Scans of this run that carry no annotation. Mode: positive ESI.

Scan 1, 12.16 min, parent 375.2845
121.105:11 156.135:12 172.113:18 270.981:9 276.887:9 311.186:9 313.201:9 359.084:11 361.316:10 375.286:100

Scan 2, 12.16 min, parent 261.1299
156.142:13 157.141:13 170.044:9 170.972:10 198.072:9 222.188:10 240.119:12 259.091:13 259.213:7 261.132:100

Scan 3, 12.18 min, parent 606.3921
226.951:19 294.184:8 295.154:9 324.297:8 588.073:8 603.496:8 603.927:8 604.421:16 604.525:58 606.392:100

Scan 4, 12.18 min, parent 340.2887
107.093:19 121.100:18 156.887:21 233.188:22 283.163:18 297.223:25 337.200:23 338.199:18 338.268:49 340.291:100

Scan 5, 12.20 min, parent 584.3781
147.115:10 282.276:28 300.284:11 545.421:10 559.336:14 564.528:47 565.531:14 573.898:11 582.580:10 584.382:100

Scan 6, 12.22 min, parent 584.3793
133.098:11 282.276:26 300.287:19 376.900:10 448.942:10 564.534:33 565.522:11 580.377:10 582.464:10 584.380:100

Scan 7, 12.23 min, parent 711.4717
335.252:2 399.210:100 400.213:24 401.210:17 402.209:3

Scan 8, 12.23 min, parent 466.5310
174.133:11 241.070:11 262.914:10 265.959:12 268.015:10 399.211:100 400.216:19 442.162:10 463.398:15 466.535:60

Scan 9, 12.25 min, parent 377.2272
156.139:100 157.141:24 173.118:3 188.967:3 214.164:3 304.958:4 356.139:3 365.150:6 375.280:5 377.227:17

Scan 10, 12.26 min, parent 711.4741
150.124:6 156.138:9 184.074:6 301.832:6 399.211:100 400.209:18 401.208:13 503.847:5 709.500:6 711.482:10

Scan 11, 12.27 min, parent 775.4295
156.138:3 184.073:5 301.161:3 399.210:100 400.214:31 401.211:11 402.209:3 433.318:3 488.535:3 634.575:3

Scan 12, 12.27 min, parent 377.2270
100.080:11 102.081:12 127.007:12 156.137:100 157.147:12 172.113:23 193.154:13 288.025:11 365.147:11 375.278:11

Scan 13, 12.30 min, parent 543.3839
158.968:10 179.177:14 232.987:13 260.930:11 335.288:10 503.432:16 540.353:37 540.859:67 541.548:14 543.390:100

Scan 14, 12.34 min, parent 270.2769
111.046:11 117.945:11 135.115:13 143.092:12 145.104:14 199.087:13 213.006:10 229.193:10 232.134:13 270.278:100

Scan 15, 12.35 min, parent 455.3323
156.130:15 167.987:11 173.081:15 315.155:12 324.186:13 392.203:15 440.051:13 453.423:15 453.528:12 455.332:100

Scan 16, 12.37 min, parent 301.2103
157.156:10 158.161:11 225.168:12 250.249:12 257.247:24 258.249:33 259.249:23 271.246:10 276.261:29 301.209:100

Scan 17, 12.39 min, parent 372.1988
96.081:37 115.088:17 133.096:13 139.136:41 140.141:37 147.116:15 162.132:17 200.083:13 244.078:13 372.199:100

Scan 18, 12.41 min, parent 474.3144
96.079:12 159.116:13 163.108:13 172.115:19 174.125:17 201.159:13 429.243:14 471.108:19 472.104:17 474.315:100

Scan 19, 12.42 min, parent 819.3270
116.053:17 172.115:38 173.117:15 174.107:10 184.073:21 439.132:58 440.136:40 441.130:100 442.133:26 443.126:19

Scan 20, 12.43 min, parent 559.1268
135.115:12 173.080:12 183.098:10 184.893:13 256.262:11 413.308:11 516.193:11 516.252:11 557.083:10 559.128:100

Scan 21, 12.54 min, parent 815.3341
116.053:14 140.142:6 172.115:40 173.119:4 184.073:38 439.132:100 440.136:22 441.130:50 442.133:8 813.680:8

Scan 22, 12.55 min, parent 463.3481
135.004:9 149.130:9 177.108:8 200.945:11 211.142:8 282.291:9 311.292:8 420.313:13 424.268:9 463.349:100

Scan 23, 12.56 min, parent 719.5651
137.116:15 171.975:15 184.072:100 185.074:17 186.079:16 313.274:16 345.101:16 717.466:19 717.578:13 719.576:32

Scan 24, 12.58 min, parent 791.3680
116.053:4 172.115:30 173.117:3 184.072:8 399.195:3 415.166:100 416.171:27 417.162:15 418.164:8 419.153:3

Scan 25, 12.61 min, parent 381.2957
131.978:3 159.968:4 172.116:15 173.115:6 174.107:6 284.288:5 337.167:4 379.218:6 379.306:5 381.296:100

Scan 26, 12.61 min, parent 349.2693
109.013:9 167.993:15 262.246:10 289.252:8 306.276:58 307.280:34 311.229:8 313.286:8 347.221:8 349.271:100

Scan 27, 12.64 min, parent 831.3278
116.051:7 140.142:6 172.115:51 173.117:8 184.074:14 439.133:100 440.134:25 441.130:60 442.133:12 652.598:5

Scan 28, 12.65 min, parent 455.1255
116.053:17 172.115:19 352.106:12 415.187:100 416.193:37 452.423:12 452.521:23 453.433:21 453.516:16 455.125:12

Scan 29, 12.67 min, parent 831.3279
116.054:16 172.115:35 173.117:7 184.073:35 415.186:22 416.190:8 438.502:9 439.131:100 440.134:31 441.130:51

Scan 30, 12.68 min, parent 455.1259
156.139:30 172.116:35 184.988:14 281.202:14 415.187:100 416.197:31 417.209:17 452.517:19 453.518:16 455.128:19

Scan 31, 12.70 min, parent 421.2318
172.113:37 184.073:15 252.898:11 254.247:100 255.252:24 282.283:13 299.998:17 400.082:28 418.180:14 421.227:22

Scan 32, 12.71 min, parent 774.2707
156.138:18 172.116:36 285.023:14 286.034:11 352.105:17 353.106:18 455.125:100 456.128:30 457.124:81 774.270:22

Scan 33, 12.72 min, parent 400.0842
116.066:9 310.309:100 311.314:33 312.309:9 358.014:12 378.004:10 379.000:11 379.280:9 392.864:11 398.294:9

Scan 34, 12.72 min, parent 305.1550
124.117:16 135.115:11 136.086:14 162.901:10 167.956:13 263.899:13 284.026:12 303.178:13 303.230:10 305.154:100

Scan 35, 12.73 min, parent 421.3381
116.053:7 172.115:12 173.123:3 184.888:4 254.248:5 310.312:9 318.007:10 382.072:5 400.082:10 421.338:100

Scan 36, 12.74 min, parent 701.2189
116.051:10 158.964:11 184.072:100 185.076:13 218.119:10 226.950:19 300.000:13 430.903:10 566.875:15 567.295:10

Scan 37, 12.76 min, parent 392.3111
123.117:10 139.986:11 173.121:12 189.991:13 223.892:11 224.207:11 310.306:19 322.290:13 390.304:11 392.314:100

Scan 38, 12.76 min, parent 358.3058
141.164:13 170.977:10 173.081:14 184.074:15 200.990:12 264.284:12 267.267:11 271.230:11 342.299:10 358.307:100

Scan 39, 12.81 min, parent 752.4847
135.008:31 164.008:38 184.073:51 185.083:28 392.316:31 570.523:43 663.458:27 694.503:33 695.514:32 752.489:100

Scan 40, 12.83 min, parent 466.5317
130.163:10 183.183:17 201.196:12 260.112:34 269.192:8 270.975:7 311.295:39 312.295:9 464.424:28 466.532:100

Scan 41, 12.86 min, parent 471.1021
116.052:13 172.116:62 173.121:24 200.948:25 258.240:13 270.978:21 468.458:19 468.530:14 469.552:15 471.101:100

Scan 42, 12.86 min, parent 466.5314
128.140:13 260.112:12 311.293:18 425.288:15 463.401:9 464.251:7 464.291:10 464.343:7 464.429:21 466.533:100

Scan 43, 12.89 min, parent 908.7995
378.297:27 378.333:100 379.335:17 438.508:14 553.458:53 554.464:18 555.461:21 653.586:14 837.686:13 841.783:17

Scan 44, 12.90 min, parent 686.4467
174.120:3 184.071:4 190.038:3 200.949:3 234.917:3 247.167:3 363.298:3 378.334:5 412.399:3 686.451:100

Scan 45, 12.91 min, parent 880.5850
116.051:6 172.114:31 173.118:5 286.036:3 288.033:3 471.105:100 472.106:28 473.103:70 474.104:14 475.101:10

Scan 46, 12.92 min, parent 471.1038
116.053:35 128.144:8 172.114:45 200.947:7 336.933:7 431.169:11 468.456:15 469.273:6 469.477:10 471.102:100

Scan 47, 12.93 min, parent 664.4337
263.272:2 264.269:3 264.928:2 265.269:2 426.275:2 472.915:2 526.052:2 527.921:2 662.468:3 664.436:100

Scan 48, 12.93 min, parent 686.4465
150.127:11 184.071:11 200.956:12 242.066:12 265.955:13 270.978:11 272.185:12 279.114:10 309.175:16 686.453:100

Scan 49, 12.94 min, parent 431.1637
116.052:14 172.114:42 173.117:11 226.953:25 227.075:90 228.079:10 229.073:11 245.089:20 358.306:10 431.164:100

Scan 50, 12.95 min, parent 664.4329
137.105:5 190.931:5 311.303:5 313.286:5 528.232:5 600.933:4 647.643:5 661.466:8 662.519:5 664.434:100

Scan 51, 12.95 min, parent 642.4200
107.966:3 163.819:3 255.236:3 283.265:9 326.912:3 490.327:3 576.180:3 597.445:3 640.402:4 642.423:100

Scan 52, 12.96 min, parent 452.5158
120.080:12 123.113:12 167.990:10 169.104:11 211.151:13 217.928:10 256.207:11 309.220:12 409.297:9 452.519:100

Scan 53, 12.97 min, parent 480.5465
105.072:7 135.115:7 254.258:7 256.299:8 283.283:8 300.281:8 394.286:7 477.333:7 478.439:24 480.546:100

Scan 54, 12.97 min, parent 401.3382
145.961:17 159.121:16 184.073:25 219.146:15 283.262:16 372.244:16 380.746:15 384.336:15 389.252:15 401.339:100

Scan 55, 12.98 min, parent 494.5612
148.031:9 226.947:18 234.085:8 242.097:8 308.286:8 328.880:8 392.285:9 441.806:9 492.457:31 494.565:100

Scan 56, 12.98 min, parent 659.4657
226.946:12 233.912:10 238.251:9 285.141:11 339.222:9 557.173:10 620.422:10 656.303:26 657.499:13 659.470:100

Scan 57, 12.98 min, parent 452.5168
109.101:12 153.160:12 169.989:31 175.153:12 200.142:11 413.296:11 437.337:11 450.342:26 450.410:24 452.516:100

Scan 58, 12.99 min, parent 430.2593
107.085:5 133.085:5 177.007:5 182.055:5 226.949:16 280.909:9 358.307:100 359.312:25 394.280:10 430.259:32

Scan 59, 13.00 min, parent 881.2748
127.036:8 172.115:28 173.117:7 286.065:7 471.105:100 472.106:26 473.099:67 474.106:31 475.099:12 726.556:6

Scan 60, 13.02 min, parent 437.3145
154.083:6 164.105:9 171.126:9 264.925:7 268.260:10 355.300:7 434.392:10 435.326:12 435.401:16 437.314:100

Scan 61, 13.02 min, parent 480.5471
116.053:6 135.004:6 226.216:15 282.277:7 295.264:6 439.136:6 477.342:8 478.336:22 478.433:23 480.547:100

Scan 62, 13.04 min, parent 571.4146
283.277:6 333.214:5 348.288:8 373.208:6 531.282:5 568.442:6 569.406:7 569.452:25 569.872:6 571.416:100

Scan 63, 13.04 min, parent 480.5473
226.218:12 245.231:9 282.280:7 300.285:7 439.141:7 461.344:6 477.326:9 478.334:8 478.441:17 480.549:100

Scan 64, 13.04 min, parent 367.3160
123.115:9 129.075:9 170.055:10 175.148:9 201.185:7 219.138:8 301.058:8 365.139:27 365.283:23 367.316:100

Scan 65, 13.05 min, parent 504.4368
116.053:6 172.115:53 173.121:11 226.214:6 456.701:6 457.129:9 461.343:10 464.324:6 502.438:16 504.437:100

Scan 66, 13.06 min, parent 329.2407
206.206:7 268.275:13 285.271:9 286.279:12 288.281:9 319.075:9 327.162:8 327.230:19 327.349:8 329.242:100

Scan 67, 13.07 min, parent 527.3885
134.085:5 151.128:5 169.990:5 255.134:5 485.374:9 487.384:5 490.279:6 525.447:34 525.522:14 527.389:100

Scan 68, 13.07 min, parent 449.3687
109.098:10 167.993:100 168.998:15 170.996:10 179.142:12 193.156:10 429.296:10 447.326:24 447.363:15 449.370:25

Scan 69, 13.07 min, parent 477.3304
172.116:10 310.141:6 310.306:7 311.297:8 435.319:6 437.284:6 474.309:7 475.321:41 475.401:8 477.335:100

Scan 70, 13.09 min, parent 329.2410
119.085:7 153.128:8 168.181:7 173.102:10 259.197:7 286.311:7 287.275:7 289.151:8 327.308:7 329.241:100

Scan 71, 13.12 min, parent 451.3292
127.113:32 167.988:31 168.995:42 194.011:100 211.033:33 243.293:52 282.277:54 283.274:48 434.384:31 448.391:31

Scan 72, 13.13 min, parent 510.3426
158.960:3 178.166:3 226.943:3 381.330:3 471.259:3 499.848:3 508.385:4 508.491:11 508.534:4 510.345:100

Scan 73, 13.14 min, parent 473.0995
116.052:25 135.009:15 172.114:41 200.952:23 270.984:14 471.104:100 471.247:51 471.330:18 471.366:15 473.100:86

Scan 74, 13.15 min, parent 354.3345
124.997:3 150.136:3 184.072:10 219.094:3 226.953:3 264.268:16 265.267:3 331.302:7 352.353:7 354.336:100

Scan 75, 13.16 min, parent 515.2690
150.129:14 158.962:15 327.301:14 332.299:26 473.382:21 475.324:27 475.413:19 477.329:47 513.409:17 515.273:100

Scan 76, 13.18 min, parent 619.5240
289.946:6 323.254:12 413.975:9 455.985:6 475.988:6 477.986:10 540.008:11 558.016:7 617.508:6 619.527:100

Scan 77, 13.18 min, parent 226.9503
98.958:78 109.103:78 112.091:100 143.166:75 158.963:72 164.914:81 182.090:97 185.208:71 197.104:90 211.120:71

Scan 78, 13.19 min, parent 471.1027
116.052:20 128.144:13 172.114:67 173.117:12 268.964:12 288.035:12 336.928:13 427.296:24 468.453:17 471.105:100

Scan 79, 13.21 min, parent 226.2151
116.973:7 117.956:8 142.154:7 158.955:9 184.096:7 184.205:16 185.107:13 185.983:7 196.108:7 226.216:100

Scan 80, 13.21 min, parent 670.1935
112.115:13 150.124:18 172.114:23 263.027:17 466.107:100 467.112:34 468.106:35 470.101:14 668.638:13 670.195:42

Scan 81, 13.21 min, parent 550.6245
135.000:12 150.128:28 264.964:13 318.012:17 333.178:13 502.232:14 511.391:12 547.376:16 548.516:17 550.628:100

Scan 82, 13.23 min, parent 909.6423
135.006:14 172.119:16 200.950:18 218.102:15 226.951:27 259.909:14 485.126:15 498.941:15 907.618:16 909.649:100

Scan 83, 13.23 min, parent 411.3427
184.066:16 196.113:10 216.917:12 264.271:9 287.282:10 296.908:10 329.252:10 369.316:10 409.353:14 411.343:100

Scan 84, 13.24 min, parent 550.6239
134.106:12 298.339:16 318.010:13 360.322:15 508.223:20 546.403:12 547.503:14 548.422:13 548.522:30 550.627:100

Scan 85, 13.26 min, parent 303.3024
154.122:31 169.106:35 185.129:21 221.229:53 246.189:48 263.231:23 273.158:45 301.165:38 301.289:28 303.302:100

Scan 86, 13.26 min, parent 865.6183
135.006:14 357.852:11 393.299:33 413.267:20 475.385:11 477.326:25 495.302:37 496.305:20 543.493:17 865.623:100

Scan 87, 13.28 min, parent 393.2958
140.052:5 148.931:5 149.023:78 150.027:10 167.034:14 174.007:5 182.012:5 189.049:5 354.974:5 393.298:100

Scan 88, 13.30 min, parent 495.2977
158.962:8 173.081:7 226.955:6 310.309:24 328.322:12 331.285:9 360.323:9 492.448:12 493.455:8 495.300:100

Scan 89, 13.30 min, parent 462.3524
166.087:7 177.169:3 254.258:3 265.953:3 358.307:4 393.224:2 459.360:2 460.331:3 460.379:7 462.356:100

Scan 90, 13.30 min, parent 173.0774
120.075:12 130.069:8 144.078:12 145.078:15 159.101:9 173.079:100

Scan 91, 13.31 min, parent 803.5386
150.126:17 184.071:49 226.953:16 270.975:18 413.267:50 414.272:37 463.347:26 465.317:21 471.243:100 801.633:15

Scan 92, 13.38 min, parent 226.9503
90.981:46 97.102:55 111.116:46 143.958:54 158.960:46 184.201:100 184.984:55 185.080:45 185.106:45 197.115:45

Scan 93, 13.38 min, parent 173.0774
132.067:9 134.092:7 135.106:10 143.078:17 145.071:8 157.072:10 159.815:5 160.089:10 173.078:100

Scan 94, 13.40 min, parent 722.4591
217.104:5 507.323:16 508.341:6 533.342:18 534.346:11 535.342:5 685.436:100 686.438:9 703.455:5 722.463:68

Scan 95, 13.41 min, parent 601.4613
150.129:5 154.033:3 194.012:4 200.953:3 226.953:4 270.977:3 350.195:3 598.536:3 599.481:4 601.463:100

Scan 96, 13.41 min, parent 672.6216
173.077:16 184.073:15 281.032:18 466.111:65 467.114:17 468.098:28 469.110:19 470.106:18 471.100:15 672.625:100

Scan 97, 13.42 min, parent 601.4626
150.126:15 161.080:3 317.198:3 368.128:4 561.301:3 598.468:4 598.529:3 599.394:4 599.461:6 601.464:100

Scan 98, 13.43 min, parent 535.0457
116.052:34 172.118:43 173.119:11 282.275:26 471.105:100 472.107:26 473.103:64 474.105:24 493.327:11 532.486:33

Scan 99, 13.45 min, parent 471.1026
116.054:21 172.114:42 200.955:20 265.964:8 286.033:7 395.164:7 429.316:8 468.460:13 469.383:36 471.104:100

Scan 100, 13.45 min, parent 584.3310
150.127:20 156.136:24 172.117:19 226.950:17 268.084:17 395.215:17 455.182:29 582.372:17 582.408:16 584.334:100

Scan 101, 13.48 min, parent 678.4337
150.127:22 184.071:14 463.300:20 464.305:12 465.311:16 489.313:44 495.267:13 662.632:13 663.454:14 678.435:100

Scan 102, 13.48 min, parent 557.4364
150.125:18 159.966:11 172.116:18 199.155:11 216.925:11 282.275:12 352.885:15 514.992:20 555.398:60 557.438:100

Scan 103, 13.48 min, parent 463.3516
200.956:9 214.257:6 296.291:6 338.269:6 396.423:8 424.191:6 461.274:10 461.338:37 461.481:6 463.355:100

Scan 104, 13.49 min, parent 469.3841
116.053:9 172.115:11 203.100:2 286.034:2 466.437:3 466.533:21 467.353:2 467.451:5 467.535:21 469.384:100

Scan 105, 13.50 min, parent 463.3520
116.051:6 158.968:6 296.303:13 418.781:6 420.399:7 460.399:7 461.278:7 461.338:49 461.386:8 463.355:100

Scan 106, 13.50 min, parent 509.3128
136.111:10 247.140:10 342.229:11 381.330:9 442.254:10 442.300:9 466.327:9 467.338:12 506.465:14 509.312:100

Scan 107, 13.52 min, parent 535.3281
137.115:3 150.134:4 172.114:3 282.279:23 300.291:10 369.224:3 532.483:5 533.410:4 533.486:5 535.329:100

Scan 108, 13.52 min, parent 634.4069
122.098:13 158.964:10 282.279:17 419.278:26 420.278:14 445.295:24 618.629:10 632.549:11 632.610:9 634.411:100

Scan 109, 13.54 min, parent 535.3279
282.279:73 283.281:14 300.291:63 329.197:6 532.366:8 532.486:9 532.697:8 533.355:9 533.491:11 535.328:100

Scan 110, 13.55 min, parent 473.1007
116.052:25 172.115:44 173.120:6 174.111:5 268.018:4 270.976:6 406.367:5 470.470:4 471.104:100 473.102:77

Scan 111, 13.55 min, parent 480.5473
135.004:6 441.124:7 441.295:100 441.689:7 442.302:14 477.400:13 478.342:6 478.411:18 478.440:16 480.548:84

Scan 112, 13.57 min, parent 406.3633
123.115:13 159.118:12 166.089:12 184.073:22 184.983:14 185.077:13 363.349:11 365.284:14 404.341:11 406.363:100

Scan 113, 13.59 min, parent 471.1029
116.053:15 172.115:15 200.950:3 270.979:3 336.928:3 468.538:16 469.385:10 469.460:3 469.540:5 471.104:100

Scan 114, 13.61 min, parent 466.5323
242.284:2 265.956:2 427.135:2 427.298:2 428.308:2 429.308:3 463.352:2 464.358:11 464.419:2 466.533:100

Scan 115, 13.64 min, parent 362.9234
150.129:56 158.963:69 226.950:100 230.053:46 263.166:50 297.028:68 305.115:50 360.346:51 361.177:62 361.337:62

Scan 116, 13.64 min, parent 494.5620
140.144:12 270.320:13 415.148:10 453.316:25 454.220:37 455.225:13 456.217:24 491.443:12 492.453:71 494.563:100

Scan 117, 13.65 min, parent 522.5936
150.126:24 253.145:15 284.281:15 479.011:17 483.365:21 503.392:15 519.405:17 519.469:21 520.486:47 522.594:100

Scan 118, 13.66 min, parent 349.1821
170.154:13 184.067:11 221.972:6 281.133:9 310.310:10 347.170:9 347.262:4 349.184:100

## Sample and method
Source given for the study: mixed oral bacterial isolates
MS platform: maXis
Material: biofilm extract
Study: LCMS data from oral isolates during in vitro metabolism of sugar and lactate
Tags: oral bacteria
